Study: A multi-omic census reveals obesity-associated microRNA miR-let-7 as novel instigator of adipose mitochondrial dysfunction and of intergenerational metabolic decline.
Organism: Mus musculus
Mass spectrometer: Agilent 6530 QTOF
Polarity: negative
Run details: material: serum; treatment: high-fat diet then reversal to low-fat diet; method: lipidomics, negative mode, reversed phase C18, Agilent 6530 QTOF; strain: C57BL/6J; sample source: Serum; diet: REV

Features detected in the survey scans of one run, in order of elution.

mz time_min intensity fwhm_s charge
297.079 11.34 1.5e3 3 -
472.006 11.34 1.3e3 6 -
839.024 11.34 1.1e3 42 -
341.110 11.35 2.4e3 182 -
478.989 11.35 1.6e3 20 -
605.003 11.35 1.4e3 6 -
511.019 11.35 1.4e3 7 -
469.275 11.35 1.3e3 4 -
261.134 11.35 1.3e3 20 -
612.312 11.35 1.2e3 32 -
279.231 11.36 3.4e3 101 1
283.031 11.37 3.3e3 78 -
181.065 11.37 1.2e3 4 -
307.999 11.37 1.2e3 3 -
283.029 11.38 3.2e3 5 -
297.082 11.38 1.8e3 58 -
352.214 11.38 1.7e3 22 -
827.012 11.38 1.1e3 4 -
423.138 11.39 1.7e3 9 -
169.058 11.39 1.4e3 4 -
948.989 11.39 1.4e3 13 -
297.145 11.39 1.2e3 4 -
604.998 11.39 1.5e3 13 -
554.009 11.39 1.2e3 32 -
693.013 11.39 1.2e3 16 -
717.027 11.39 1.1e3 18 -
288.016 11.40 2.4e3 4 -
219.007 11.40 1.8e3 11 -
487.303 11.41 1.6e3 85 -
150.998 11.41 1.3e3 36 -
635.026 11.42 1.5e3 8 -
226.979 11.42 1.5e3 40 -
422.994 11.43 1.2e3 32 -
381.228 11.44 1.4e3 13 -
212.096 11.44 1.4e3 12 -
113.071 11.44 2.8e3 9 -
471.030 11.44 1.7e3 35 -
101.001 11.45 2.3e3 5 -
469.201 11.45 1.8e3 6 -
896.989 11.45 1.1e3 41 -
440.997 11.46 1.7e3 14 -
769.004 11.46 1.3e3 11 -
581.029 11.47 1.5e3 4 -
792.999 11.47 1.2e3 15 -
253.031 11.48 2.2e3 22 -
359.187 11.48 1.3e3 4 -
367.020 11.48 1.1e3 3 -
1037.008 11.49 2.4e3 38 -
611.015 11.49 1.6e3 24 -
441.252 11.49 1.2e3 20 -
382.132 11.49 1.2e3 15 -
288.011 11.49 2.6e3 4 -
389.293 11.49 1.5e3 8 -
179.055 11.49 1.4e3 4 -
384.933 11.49 1.3e3 52 -
373.200 11.49 1.2e3 59 -
383.008 11.49 1.2e3 4 -
195.084 11.49 1.2e3 6 -
472.002 11.50 1.5e3 7 -
139.006 11.50 1.4e3 27 -
226.977 11.50 1.4e3 4 -
182.988 11.50 1.1e3 8 -
169.062 11.50 1.1e3 8 -
284.266 11.51 1.4e3 12 -
693.008 11.51 1.2e3 16 -
202.035 11.51 1.1e3 4 -
130.943 11.51 1.1e3 31 -
134.046 11.52 1.9e3 114 -
520.907 11.52 1.6e3 22 -
142.115 11.52 1.4e3 19 -
403.118 11.52 1.3e3 12 -
359.181 11.52 1.3e3 7 -
171.095 11.52 1.2e3 8 -
358.996 11.53 1.9e3 27 -
581.034 11.53 1.6e3 19 -
285.024 11.53 1.4e3 10 -
181.069 11.53 1.3e3 11 -
337.225 11.53 1.8e3 10 -
635.036 11.53 1.5e3 14 -
551.218 11.53 1.4e3 10 -
547.016 11.53 1.2e3 90 -
155.003 11.54 2.9e3 12 -
217.121 11.54 2.5e3 12 -
745.021 11.54 1.2e3 10 -
160.060 11.54 1.2e3 19 -
423.131 11.55 1.7e3 17 -
464.134 11.56 1.3e3 26 -
101.017 11.57 1.8e3 2 -
102.933 11.57 1.3e3 51 -
489.287 11.58 1.3e3 33 -
261.136 11.58 1.2e3 19 -
650.995 11.58 1.1e3 20 -
271.089 11.60 1.2e3 13 -
220.997 11.61 1.9e3 9 -
478.989 11.61 1.5e3 54 3
325.183 11.62 2.2e3 19 -
356.965 11.62 1.7e3 72 -
635.029 11.62 1.4e3 6 -
551.222 11.62 1.4e3 2 -
381.223 11.62 1.1e3 3 -
389.290 11.63 1.9e3 147 -
356.967 11.63 1.3e3 4 -
421.160 11.63 2.1e3 6 -
341.110 11.63 2.0e3 23 -
642.994 11.63 1.7e3 240 -
240.976 11.63 1.6e3 4 -
467.003 11.63 1.1e3 16 -
203.028 11.65 1.8e3 7 -
226.980 11.66 1.6e3 19 -
469.271 11.66 1.3e3 3 -
401.131 11.67 1.3e3 16 -
775.010 11.67 1.1e3 8 -
217.121 11.68 2.4e3 10 -
203.031 11.68 1.8e3 10 -
282.252 11.68 1.6e3 8 -
687.003 11.68 1.4e3 42 -
101.001 11.68 2.3e3 7 -
865.021 11.68 1.3e3 26 -
288.012 11.69 2.9e3 7 -
745.021 11.69 1.4e3 10 -
225.999 11.69 1.3e3 4 -
202.031 11.69 1.3e3 24 -
225.022 11.72 2.0e3 7 -
308.000 11.72 1.5e3 27 -
958.973 11.73 1.6e3 83 -
192.959 11.73 1.2e3 13 -
520.966 11.73 2.3e3 21 -
983.002 11.73 2.1e3 68 -
139.010 11.73 1.3e3 4 -
337.228 11.73 1.3e3 28 -
711.013 11.73 1.1e3 46 -
695.006 11.74 2.0e3 304 -
421.155 11.74 1.7e3 8 -
529.008 11.74 1.7e3 7 -
465.014 11.74 1.5e3 47 -
301.008 11.75 1.9e3 50 -
482.151 11.75 1.7e3 29 -
221.000 11.75 1.5e3 22 -
1031.000 11.75 1.1e3 12 -
294.182 11.75 1.1e3 6 -
732.988 11.76 1.1e3 4 -
155.004 11.77 3.1e3 11 -
198.975 11.78 2.3e3 60 -
100.998 11.78 2.1e3 9 -
560.991 11.78 1.6e3 167 -
401.138 11.78 1.1e3 6 -
827.015 11.78 1.1e3 3 -
271.086 11.78 1.1e3 8 -
240.980 11.79 1.9e3 17 -
687.006 11.79 1.3e3 7 -
1062.007 11.79 1.1e3 27 -
113.070 11.80 3.1e3 4 -
155.000 11.80 2.8e3 15 -
865.024 11.80 1.3e3 3 -
693.002 11.81 1.3e3 9 -
225.024 11.82 2.1e3 7 -
554.011 11.82 1.5e3 32 -
686.995 11.82 1.4e3 8 -
1043.049 11.82 1.2e3 6 -
997.013 11.82 1.2e3 5 -
387.199 11.82 3.1e3 3 -
159.076 11.82 2.5e3 11 -
309.174 11.82 1.8e3 21 -
551.217 11.82 1.4e3 10 -
358.998 11.83 1.8e3 4 -
663.029 11.83 1.4e3 10 -
270.090 11.83 1.1e3 24 -
745.010 11.84 1.4e3 4 -
440.997 11.85 1.9e3 37 -
769.006 11.85 1.3e3 23 -
142.115 11.85 1.2e3 5 -
156.028 11.85 1.2e3 7 -
605.007 11.87 1.7e3 7 -
469.276 11.87 1.2e3 2 -
611.004 11.87 1.5e3 5 -
531.004 11.88 1.7e3 28 -
337.223 11.88 1.1e3 4 -
217.121 11.89 2.2e3 8 -
520.951 11.89 2.1e3 4 -
195.079 11.89 1.2e3 3 -
241.092 11.89 1.1e3 6 -
382.012 11.90 3.4e3 209 -
238.997 11.90 1.5e3 15 -
717.034 11.90 1.4e3 36 -
421.153 11.91 1.4e3 3 -
341.109 11.92 2.0e3 8 -
686.997 11.92 1.4e3 5 -
471.029 11.92 1.8e3 14 -
657.016 11.92 1.3e3 35 -
611.014 11.94 1.5e3 18 -
827.007 11.94 1.3e3 16 -
814.992 11.94 1.2e3 96 -
867.008 11.95 2.1e3 276 -
139.009 11.95 1.5e3 9 -
463.180 11.95 1.1e3 4 -
101.018 11.96 1.9e3 4 -
482.150 11.96 1.6e3 72 -
226.977 11.96 1.4e3 3 -
356.967 11.96 1.4e3 13 -
401.132 11.96 1.2e3 2 -
